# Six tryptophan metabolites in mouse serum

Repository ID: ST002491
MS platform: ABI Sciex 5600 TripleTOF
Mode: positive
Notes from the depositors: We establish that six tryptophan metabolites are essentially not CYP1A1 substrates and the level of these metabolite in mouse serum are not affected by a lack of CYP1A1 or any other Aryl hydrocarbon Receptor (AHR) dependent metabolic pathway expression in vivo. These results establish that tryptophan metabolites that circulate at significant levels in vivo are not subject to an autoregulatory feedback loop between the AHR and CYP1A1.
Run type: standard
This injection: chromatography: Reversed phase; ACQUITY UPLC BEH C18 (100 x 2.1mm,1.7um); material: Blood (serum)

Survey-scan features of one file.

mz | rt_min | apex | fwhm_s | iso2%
253.1792 | 3.72 | 5.9e1 | 12 | -
125.0958 | 3.72 | 3.5e1 | 21 | -
255.0592 | 3.76 | 1.0e3 | 14 | -
417.2467 | 3.76 | 2.9e2 | 14 | -
122.0962 | 3.76 | 2.5e2 | 12 | -
135.9471 | 3.76 | 1.8e2 | 14 | -
281.0545 | 3.76 | 1.5e2 | 14 | -
185.1159 | 3.76 | 1.4e2 | 12 | -
98.9844 | 3.76 | 1.4e2 | 14 | -
358.2027 | 3.76 | 1.3e2 | 19 | -
140.9971 | 3.76 | 1.3e2 | 36 | -
161.9693 | 3.76 | 1.1e2 | 14 | -
265.8640 | 3.76 | 1.1e2 | 14 | -
191.9387 | 3.76 | 1.1e2 | 29 | -
115.0748 | 3.76 | 1.0e2 | 19 | -
155.0028 | 3.76 | 1.0e2 | 19 | -
75.0437 | 3.76 | 9.1e1 | 19 | -
361.2347 | 3.76 | 7.6e1 | 48 | -
165.0891 | 3.76 | 7.1e1 | 24 | -
193.1230 | 3.76 | 5.6e1 | 17 | -
52.0056 | 3.76 | 5.4e1 | 52 | -
187.0708 | 3.80 | 9.6e1 | 57 | -
195.1239 | 3.84 | 2.0e2 | 7 | -
126.9646 | 3.84 | 1.5e2 | 29 | -
415.2310 | 3.84 | 7.4e1 | 48 | -
118.9401 | 3.84 | 6.2e1 | 40 | -
135.9261 | 3.88 | 5.1e1 | 24 | -
183.0630 | 3.92 | 1.4e2 | 121 | -
297.1056 | 3.92 | 1.3e2 | 21 | -
171.0639 | 3.92 | 1.1e2 | 10 | -
111.0442 | 3.92 | 4.4e1 | 21 | -
118.0859 | 3.96 | 4.8e2 | 672 | -
251.1846 | 3.96 | 3.6e2 | 14 | -
387.2027 | 3.96 | 2.7e2 | 14 | -
445.2804 | 3.96 | 2.0e2 | 10 | -
83.9415 | 3.96 | 2.0e2 | 10 | -
272.1539 | 3.96 | 1.8e2 | 12 | -
547.3496 | 3.96 | 1.5e2 | 10 | -
69.0118 | 3.96 | 1.5e2 | 86 | -
517.2987 | 3.96 | 1.3e2 | 24 | -
